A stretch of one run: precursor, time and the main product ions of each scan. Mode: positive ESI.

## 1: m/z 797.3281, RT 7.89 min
mz,intensity
341.0455,5
342.0526,1
357.0406,2
359.0557,1
369.0406,6
370.0460,1
373.0481,1
387.0511,3
538.2158,1
539.2075,100
540.2104,20
567.2025,10
568.2064,3
569.1694,2
585.2131,36
586.2158,8
599.1672,3
620.2867,1
652.2552,2
677.3082,2
779.3184,2
797.3289,52

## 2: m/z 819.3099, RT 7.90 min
mz,intensity
123.0806,1
219.1108,2
235.1053,2
237.1211,2
253.1159,2
363.0287,1
367.0356,1
382.0461,1
533.1949,1
544.1873,1
545.1941,1
552.0929,1
561.1896,1
562.1959,1
563.2034,1
572.1820,1
589.1854,1
590.1920,1
607.1951,26
608.1987,5
801.3006,1
819.3110,100

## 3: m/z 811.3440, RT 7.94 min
mz,intensity
355.0612,4
383.0562,3
401.0668,1
552.2311,1
553.2231,100
554.2262,17
581.2181,12
582.2214,3
583.1844,2
599.2287,24
600.2316,5
618.2710,2
666.2710,1
781.3339,1
793.3339,1
811.3447,55

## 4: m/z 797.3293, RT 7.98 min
mz,intensity
123.0801,1
197.1284,1
341.0460,5
357.0391,2
359.0579,1
369.0411,4
387.0507,2
539.2075,100
540.2107,23
567.2027,11
568.2057,3
569.1688,2
585.2133,35
586.2164,8
599.1678,2
600.1703,1
620.2846,1
677.3076,3
779.3171,2
780.3204,1
797.3292,49

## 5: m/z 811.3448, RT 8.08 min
mz,intensity
123.0800,1
341.0457,5
342.0516,2
357.0395,1
359.0559,1
369.0402,5
370.0459,1
387.0505,2
536.2192,1
553.2231,100
554.2265,22
581.2185,9
582.2219,3
599.1694,2
599.2287,36
600.2324,7
634.3018,1
666.2709,2
691.3260,3
793.3349,2
811.3449,52

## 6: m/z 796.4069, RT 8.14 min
mz,intensity
115.0791,1
123.0416,2
123.0803,1
171.0765,2
339.0480,1
387.4719,1
406.7155,1
538.2854,23
539.2078,11
539.2887,4
566.2799,2
567.2015,2
584.2909,25
585.2133,4
585.2936,6
615.7926,1
617.3519,1
619.3661,3
661.4135,1
676.3840,2
752.1249,1
796.4066,100

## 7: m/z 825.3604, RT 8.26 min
mz,intensity
195.1127,1
341.0456,5
342.0516,1
357.0403,2
359.0556,1
369.0406,6
387.0509,2
566.2461,1
567.2388,100
568.2419,20
569.1688,2
595.2338,10
596.2375,3
599.1673,3
613.2443,35
614.2475,7
648.3172,1
680.2869,1
705.3387,2
807.3499,2
825.3602,53

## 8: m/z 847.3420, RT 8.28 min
mz,intensity
123.0416,1
123.0804,1
219.1104,1
235.1054,2
237.1206,2
253.1156,2
367.0361,1
382.0462,1
552.0917,1
561.2255,1
572.2191,1
573.2253,1
589.2215,1
591.2355,1
592.2441,1
618.2246,1
619.2245,1
621.1531,1
635.2265,21
636.2310,5
829.3297,1
847.3425,100

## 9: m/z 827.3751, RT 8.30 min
mz,intensity
341.0457,5
342.0509,1
357.0408,3
359.0565,1
369.0407,6
387.0509,2
490.1147,1
567.2380,3
568.2407,7
569.1698,2
569.2546,100
570.2577,21
597.2493,9
598.2532,2
599.1670,5
614.2469,3
615.2600,36
616.2631,6
682.3034,2
707.3549,2
809.3636,3
827.3754,70

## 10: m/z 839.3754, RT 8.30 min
mz,intensity
355.0613,4
356.0683,1
383.0562,3
580.2624,1
581.2547,100
582.2578,20
583.1854,2
609.2496,11
610.2532,3
627.2601,23
628.2632,5
646.3022,2
694.3026,1
809.3651,1
821.3651,1
839.3758,59

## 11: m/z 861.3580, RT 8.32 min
mz,intensity
123.0415,2
137.0572,2
181.0832,2
231.1835,1
235.1055,2
237.1103,2
237.1212,2
253.1039,2
253.1160,2
294.0619,1
318.3799,1
603.2372,2
649.2422,27
650.2448,8
843.3509,2
861.3578,100

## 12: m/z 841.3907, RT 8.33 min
mz,intensity
355.0614,5
371.0558,2
383.0558,3
565.2579,1
581.2505,2
582.2552,5
583.1884,2
583.2701,100
584.2732,24
611.2651,12
612.2687,3
613.1836,1
629.2757,22
630.2786,5
648.3156,2
696.3165,1
714.3271,1
811.3829,1
823.3800,2
841.3913,67

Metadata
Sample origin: Mycobacterium sp. OK887
Mass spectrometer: Q Exactive
Material: culture supernatant
Strain: Mycobacterium sp. OK887
Medium: R2A
Method: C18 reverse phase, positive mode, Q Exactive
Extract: methanol-water (1:1)
Title: Populus trees 153 microbial isolates
Keywords: Populus tree, Plant-microbiome
